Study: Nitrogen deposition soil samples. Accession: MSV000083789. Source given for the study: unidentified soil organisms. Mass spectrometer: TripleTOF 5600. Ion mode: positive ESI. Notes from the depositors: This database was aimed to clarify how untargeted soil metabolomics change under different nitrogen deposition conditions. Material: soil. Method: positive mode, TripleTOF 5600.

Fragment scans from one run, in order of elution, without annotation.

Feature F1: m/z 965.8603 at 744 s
# m/e | I
965.868 | 6489
947.912 | 1227
947.856 | 844
947.826 | 767
929.896 | 456
920.888 | 2947
920.851 | 1209
902.894 | 449
683.622 | 1172
670.649 | 580
670.620 | 774
665.594 | 10000
664.625 | 1027
647.667 | 380
647.633 | 1077
647.610 | 253
646.662 | 253
646.630 | 3481
403.363 | 200
401.351 | 2693
386.340 | 587
384.328 | 2100
382.392 | 779
355.300 | 282
195.034 | 209

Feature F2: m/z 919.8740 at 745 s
# m/e | I
919.875 | 10000
901.873 | 2224
708.614 | 498
708.593 | 1494
663.638 | 2096
645.625 | 9448
619.607 | 486
381.386 | 1382
364.357 | 482

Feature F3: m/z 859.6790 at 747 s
# m/e | I
723.568 | 5513
665.695 | 2644
665.668 | 2205
665.648 | 6172
647.665 | 3479
647.628 | 10000
195.031 | 5249
159.160 | 431
158.158 | 1289

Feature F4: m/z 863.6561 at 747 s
# m/e | I
863.656 | 4680
723.624 | 409
720.632 | 204
195.037 | 10000
152.985 | 381
134.978 | 401
116.968 | 617

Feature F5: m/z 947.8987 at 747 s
# m/e | I
947.885 | 10000
929.872 | 1798
647.633 | 3376
647.604 | 1125
646.653 | 2250
645.663 | 1124
645.637 | 3748
645.608 | 1124
382.390 | 1442
381.387 | 2015
195.036 | 206

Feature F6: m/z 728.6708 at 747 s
# m/e | I
708.623 | 390
708.589 | 265
683.664 | 251
683.640 | 555
669.628 | 10000
665.649 | 235
665.597 | 868
647.629 | 583
403.369 | 3647
401.355 | 266
386.342 | 7822
384.326 | 433
105.071 | 436

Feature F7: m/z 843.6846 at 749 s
# m/e | I
843.686 | 2698
780.739 | 620
780.701 | 451
723.647 | 435
723.628 | 217
723.595 | 3203
702.631 | 214
669.653 | 313
649.657 | 10000
649.602 | 617
631.648 | 203
617.530 | 301
615.501 | 601
386.337 | 595
383.398 | 1858
366.378 | 464
195.037 | 3398
158.154 | 406
116.971 | 437

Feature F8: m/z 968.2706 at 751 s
# m/e | I
951.920 | 662
951.862 | 1918
950.909 | 1124
950.877 | 1520
949.888 | 1255
949.848 | 991
724.617 | 923
685.594 | 224
668.647 | 554
668.612 | 2993
667.607 | 5894
666.608 | 4783
665.630 | 332
665.596 | 2544
404.376 | 345
403.368 | 1033
402.353 | 1333
401.353 | 2362
401.318 | 258
387.329 | 506
386.336 | 1263
385.331 | 1431
384.322 | 2438
375.334 | 332
304.305 | 224
80.051 | 10000

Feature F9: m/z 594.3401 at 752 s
# m/e | I
594.339 | 6920
332.290 | 5175
311.304 | 1669
310.310 | 10000
236.238 | 2908
214.249 | 2769
157.014 | 3556
85.103 | 3927
71.084 | 7179
60.088 | 1467
60.080 | 5867

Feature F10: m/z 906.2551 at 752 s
# m/e | I
906.254 | 10000
889.228 | 92
577.121 | 135
503.110 | 441
489.046 | 153
430.107 | 96
429.086 | 4163
415.037 | 355
400.994 | 200
371.106 | 163
369.127 | 128
356.071 | 93
355.069 | 3455
341.016 | 1511
326.972 | 148
299.067 | 89
295.103 | 302
281.051 | 1265
267.000 | 300
221.085 | 1016
207.033 | 377
147.066 | 284

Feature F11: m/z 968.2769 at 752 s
# m/e | I
951.882 | 723
950.891 | 1204
949.859 | 1203
906.204 | 705
668.602 | 4644
667.655 | 807
667.613 | 5044
666.643 | 605
666.595 | 2217
666.569 | 1108
665.619 | 806
665.588 | 2617
429.103 | 485
429.081 | 1698
403.374 | 1881
402.353 | 1410
401.345 | 1329
386.344 | 1688
384.328 | 1224
367.286 | 898
355.290 | 589
355.085 | 735
341.023 | 1514
281.054 | 523
221.083 | 696
207.032 | 562
147.070 | 568
80.051 | 10000

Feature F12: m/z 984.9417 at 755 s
# m/e | I
968.884 | 208
967.874 | 10000
966.891 | 211
966.862 | 412
949.863 | 1642
948.858 | 213
684.612 | 228
667.611 | 9678
666.594 | 2211
665.597 | 1316
403.368 | 1272
402.355 | 322
401.351 | 1580
386.340 | 1177
385.330 | 289
384.326 | 1415

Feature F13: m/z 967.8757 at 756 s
# m/e | I
967.875 | 8101
949.872 | 2048
667.611 | 10000
665.602 | 223
403.365 | 1162
401.350 | 1509
386.342 | 1683
384.325 | 1359

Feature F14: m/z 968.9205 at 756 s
# m/e | I
950.857 | 2466
668.617 | 10000
667.611 | 5241
666.601 | 551
404.372 | 792
403.368 | 1477
402.354 | 904
401.355 | 1470
387.345 | 1024
386.342 | 1579
385.329 | 651
384.325 | 1292
80.051 | 246

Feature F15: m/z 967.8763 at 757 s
# m/e | I
967.872 | 8257
949.861 | 1921
667.609 | 10000
403.368 | 1304
401.351 | 1542
386.340 | 1866
384.324 | 1344

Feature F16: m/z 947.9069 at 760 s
# m/e | I
947.906 | 10000
929.899 | 1113
647.641 | 8516
645.633 | 201
383.398 | 576
381.385 | 521
366.372 | 173

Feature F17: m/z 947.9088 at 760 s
# m/e | I
947.904 | 10000
929.900 | 1360
647.641 | 8662
383.398 | 598
381.381 | 524
366.371 | 201

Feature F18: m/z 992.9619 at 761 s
# m/e | I
947.900 | 10000
929.922 | 353
929.882 | 579
647.642 | 5786
646.613 | 209
383.401 | 290

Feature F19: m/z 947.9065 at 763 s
# m/e | I
947.904 | 10000
929.899 | 1388
647.641 | 9038
645.625 | 193
383.399 | 681
381.382 | 623
366.369 | 196
364.360 | 181

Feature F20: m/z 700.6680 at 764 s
# m/e | I
683.607 | 5317
682.600 | 262
665.594 | 10000
664.589 | 408
641.597 | 395
417.384 | 218
403.367 | 312
401.351 | 3149
400.355 | 697
386.343 | 848
384.326 | 3792
355.298 | 486
105.071 | 278

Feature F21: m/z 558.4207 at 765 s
# m/e | I
558.419 | 8540
541.406 | 10000
415.260 | 2210
283.256 | 1217
177.112 | 962
89.066 | 682
89.056 | 2047

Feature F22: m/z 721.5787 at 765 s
# m/e | I
721.586 | 10000
704.673 | 852
704.619 | 3193
704.475 | 568
686.659 | 421
686.621 | 1121
685.610 | 560
668.597 | 5591
666.572 | 1105
455.223 | 342
404.371 | 1559
403.372 | 161
403.356 | 806
403.341 | 215
402.352 | 858
401.340 | 428
387.326 | 316
386.333 | 1787
385.323 | 1102
384.331 | 210
330.167 | 291

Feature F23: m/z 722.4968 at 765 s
# m/e | I
722.506 | 10000
705.485 | 1904
705.446 | 1666
704.693 | 714
669.613 | 2319
669.584 | 232
663.648 | 1616
663.451 | 1270
649.674 | 685
649.651 | 457
645.618 | 3303
637.423 | 1357
593.516 | 437
495.258 | 798
386.333 | 1057
383.399 | 351
177.110 | 417
100.114 | 269
89.058 | 423

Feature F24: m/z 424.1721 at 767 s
# m/e | I
105.069 | 10000
80.053 | 3324

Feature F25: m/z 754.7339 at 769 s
# m/e | I
754.742 | 595
709.671 | 638
681.641 | 10000
673.680 | 355
673.654 | 858
663.679 | 529
663.641 | 2615
647.654 | 870
645.625 | 9326
565.556 | 623
557.237 | 377
381.403 | 512
381.380 | 980
381.365 | 267
364.350 | 435
100.114 | 240
74.097 | 424

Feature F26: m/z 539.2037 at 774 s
# m/e | I
539.211 | 10000
522.148 | 1175
506.116 | 1114
506.098 | 771
460.338 | 245
418.047 | 662
417.026 | 311
416.038 | 388
396.197 | 228
368.137 | 439
344.030 | 212
329.971 | 277
328.963 | 587
301.051 | 264
284.049 | 1990
283.049 | 3164
282.050 | 2207
281.050 | 1469
266.020 | 559
225.061 | 343
223.078 | 853
222.089 | 227
209.024 | 496
195.033 | 426
149.062 | 744
147.067 | 924
116.970 | 330
73.048 | 456

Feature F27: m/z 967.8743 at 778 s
# m/e | I
967.875 | 8970
949.865 | 2244
683.607 | 596
683.583 | 420
667.608 | 1691
665.595 | 10000
403.369 | 214
401.350 | 2810
386.340 | 293
384.327 | 2291

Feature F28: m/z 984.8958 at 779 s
# m/e | I
967.876 | 10000
966.862 | 442
949.869 | 1327
948.849 | 336
684.605 | 275
683.609 | 1194
667.607 | 701
666.597 | 2267
665.594 | 9556
402.356 | 454
401.352 | 2495
385.329 | 272
384.326 | 2148

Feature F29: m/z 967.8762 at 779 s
# m/e | I
967.874 | 9521
949.863 | 1761
683.605 | 1379
667.610 | 765
665.595 | 10000
401.352 | 2864
384.326 | 2448

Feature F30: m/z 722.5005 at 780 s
# m/e | I
722.501 | 10000
663.441 | 2299
551.333 | 2796

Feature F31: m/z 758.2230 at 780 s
# m/e | I
758.220 | 10000
713.677 | 2698
695.637 | 6927
685.642 | 4232
681.570 | 1055
667.622 | 7829
663.558 | 520
503.109 | 3172
431.415 | 419
429.087 | 2092
415.037 | 1646
401.370 | 1214
401.332 | 2024
384.351 | 792
384.322 | 1583
326.982 | 365
326.966 | 731
281.050 | 2367
221.083 | 300
207.033 | 872
147.066 | 245
105.068 | 414
102.129 | 204
74.099 | 4326

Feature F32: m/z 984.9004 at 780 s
# m/e | I
984.915 | 260
967.877 | 10000
966.874 | 462
949.895 | 274
949.854 | 1405
683.608 | 610
683.578 | 251
667.610 | 583
666.596 | 1852
665.598 | 7500
401.350 | 2115
385.331 | 266
384.324 | 1573

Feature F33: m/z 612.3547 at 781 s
# m/e | I
594.461 | 2763
553.269 | 2666
493.214 | 1678
374.221 | 731
357.068 | 10000
355.095 | 712
355.070 | 4984
281.048 | 633
269.000 | 4028
268.002 | 4330
266.999 | 3396
223.137 | 3950
223.087 | 564
221.114 | 562
221.083 | 562
163.081 | 1447
163.073 | 2412
147.063 | 2290
145.068 | 2958
133.066 | 3706
121.064 | 1455
107.053 | 2736
105.075 | 774

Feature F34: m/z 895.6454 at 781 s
# m/e | I
895.642 | 6440
701.644 | 424
701.586 | 847
683.577 | 1672
665.631 | 825
665.607 | 2051
665.585 | 7188
401.361 | 3684
195.036 | 10000
116.971 | 1383

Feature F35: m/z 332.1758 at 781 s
# m/e | I
302.183 | 10000
290.249 | 3267
248.201 | 4531
185.119 | 3914
163.077 | 3673
134.064 | 7774
133.065 | 5531
121.066 | 1055
119.085 | 3139
107.053 | 2977
106.075 | 988
105.071 | 4916
94.067 | 930
91.052 | 8234

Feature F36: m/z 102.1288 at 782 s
# m/e | I
102.130 | 10000
74.098 | 3379
72.084 | 1930
60.047 | 2081
58.069 | 7598
44.053 | 1033
43.059 | 1432
43.022 | 5864
42.045 | 403
42.038 | 1009
41.044 | 3105

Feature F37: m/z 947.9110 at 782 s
# m/e | I
947.902 | 10000
929.930 | 204
929.893 | 544
663.629 | 1454
647.643 | 1083
645.625 | 6680
381.381 | 898
364.357 | 334

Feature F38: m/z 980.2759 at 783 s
# m/e | I
980.274 | 10000
963.831 | 113
963.262 | 295
947.911 | 84
647.607 | 92
645.654 | 127
645.627 | 230
503.107 | 1918
474.994 | 79
429.089 | 2297
415.040 | 489
400.977 | 163
381.388 | 115
369.126 | 139
369.101 | 70
364.351 | 69
359.022 | 69
355.069 | 1698
341.016 | 1042
326.962 | 147
295.104 | 288
284.998 | 76
281.053 | 1934
267.000 | 163
221.087 | 947
207.032 | 339
147.066 | 286
73.048 | 85

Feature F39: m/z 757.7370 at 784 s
# m/e | I
757.744 | 4058
698.659 | 10000
697.651 | 779
503.115 | 1764
503.093 | 441
432.417 | 1022
431.388 | 612
429.092 | 509
429.067 | 611
415.381 | 3906
414.363 | 2201
404.379 | 395
404.358 | 296
402.364 | 591
387.350 | 2031
387.335 | 967
386.358 | 580
386.336 | 1931
355.074 | 2500
341.019 | 1633
326.978 | 356
281.049 | 4036
266.997 | 482
221.082 | 1973
207.034 | 424
147.066 | 1191
105.071 | 604
74.098 | 338

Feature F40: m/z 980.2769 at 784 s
# m/e | I
980.276 | 10000
977.179 | 90
963.236 | 215
577.122 | 81
503.104 | 1846
489.053 | 75
430.085 | 60
429.089 | 2155
415.036 | 465
400.977 | 68
369.121 | 195
355.071 | 1760
341.018 | 914
326.967 | 78
324.990 | 67
299.061 | 56
295.103 | 328
281.052 | 1675
266.999 | 137
223.064 | 58
221.085 | 794
207.034 | 343
147.066 | 171

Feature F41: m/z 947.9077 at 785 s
# m/e | I
947.908 | 10000
929.905 | 1260
663.635 | 1586
647.640 | 396
645.629 | 6929
381.383 | 962
364.358 | 270

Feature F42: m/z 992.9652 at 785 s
# m/e | I
992.953 | 333
947.961 | 857
947.894 | 10000
929.912 | 560
929.888 | 238
663.648 | 244
663.627 | 258
647.649 | 354
645.630 | 5117
381.385 | 685
364.359 | 212

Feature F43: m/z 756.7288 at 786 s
# m/e | I
756.729 | 7549
711.688 | 358
698.614 | 354
697.697 | 944
697.655 | 10000
693.641 | 471
665.601 | 922
647.645 | 1080
645.623 | 908
639.584 | 904
431.395 | 2041
414.409 | 273
414.369 | 3818
403.372 | 1749
401.350 | 269
397.355 | 356
386.339 | 4346
364.354 | 341
358.316 | 338
105.072 | 595
74.099 | 385

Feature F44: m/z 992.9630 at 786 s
# m/e | I
992.952 | 396
947.994 | 228
947.903 | 10000
929.921 | 278
929.884 | 870
663.631 | 1205
663.465 | 265
647.645 | 334
645.630 | 4673
381.385 | 535

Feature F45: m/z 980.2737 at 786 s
# m/e | I
980.275 | 10000
963.753 | 52
963.288 | 108
503.103 | 1907
489.046 | 85
475.000 | 105
430.099 | 55
429.090 | 2375
415.040 | 504
400.990 | 133
369.122 | 217
355.068 | 2053
353.951 | 69
341.019 | 1002
326.967 | 105
299.062 | 72
295.101 | 239
281.053 | 2061
266.999 | 133
221.085 | 850
207.035 | 329
147.067 | 223
73.050 | 71

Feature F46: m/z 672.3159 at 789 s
# m/e | I
672.313 | 10000
655.602 | 923
655.572 | 616
655.272 | 616
654.647 | 615
654.600 | 1292
637.476 | 486
637.294 | 850
557.242 | 454
395.162 | 478
391.272 | 381
372.319 | 417
358.293 | 546
325.144 | 1475
293.116 | 494
269.119 | 592
251.105 | 1257
223.134 | 646
189.094 | 1124
181.083 | 712
171.084 | 566
163.075 | 2144
147.080 | 1137
145.063 | 377
133.066 | 1714
121.064 | 476
107.050 | 1478
80.053 | 538

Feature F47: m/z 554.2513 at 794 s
# m/e | I
469.248 | 839
371.119 | 2238
195.040 | 540
164.077 | 1488
163.079 | 5664
147.079 | 3521
146.065 | 1871
145.066 | 3730
133.063 | 3572
131.088 | 886
122.103 | 428
121.068 | 2556
107.049 | 801
105.072 | 1190
80.052 | 10000

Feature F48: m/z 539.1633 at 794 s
# m/e | I
418.031 | 567
327.959 | 1506
284.048 | 8409
283.051 | 10000
282.054 | 2779
281.059 | 929
222.087 | 1653
217.109 | 1225
207.028 | 1595
173.077 | 729
149.064 | 2031
149.041 | 1015
148.068 | 1012
147.072 | 672
147.063 | 1340

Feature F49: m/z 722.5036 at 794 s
# m/e | I
705.485 | 1875
667.620 | 3646
663.629 | 3638
663.445 | 10000
177.113 | 939
131.070 | 808
74.096 | 1823

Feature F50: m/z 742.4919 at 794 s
# m/e | I
697.670 | 982
697.648 | 1865
683.654 | 10000
683.601 | 389
682.675 | 583
682.639 | 1262
665.637 | 2686
665.599 | 7480
647.655 | 757
647.625 | 3018
646.624 | 1891
646.599 | 378
607.397 | 1099
553.526 | 699
414.371 | 2573
403.373 | 746
403.362 | 1045
401.365 | 372
401.339 | 1713
386.329 | 950
384.327 | 947
383.395 | 582
382.385 | 291
355.307 | 561
258.179 | 358
102.131 | 601
80.050 | 831
74.097 | 446

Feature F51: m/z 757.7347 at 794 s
# m/e | I
757.740 | 7704
699.591 | 3483
698.672 | 4353
698.638 | 3047
697.645 | 3480
647.608 | 3353
640.579 | 10000
503.107 | 9603
429.089 | 5458
415.392 | 1343
415.033 | 1006
387.346 | 1944
386.349 | 647
384.314 | 646
375.337 | 3829
358.313 | 2805
355.076 | 4964
341.018 | 8513
281.050 | 6899
221.090 | 1959
207.034 | 2369
195.001 | 4829
147.059 | 799
74.094 | 850
73.049 | 1689
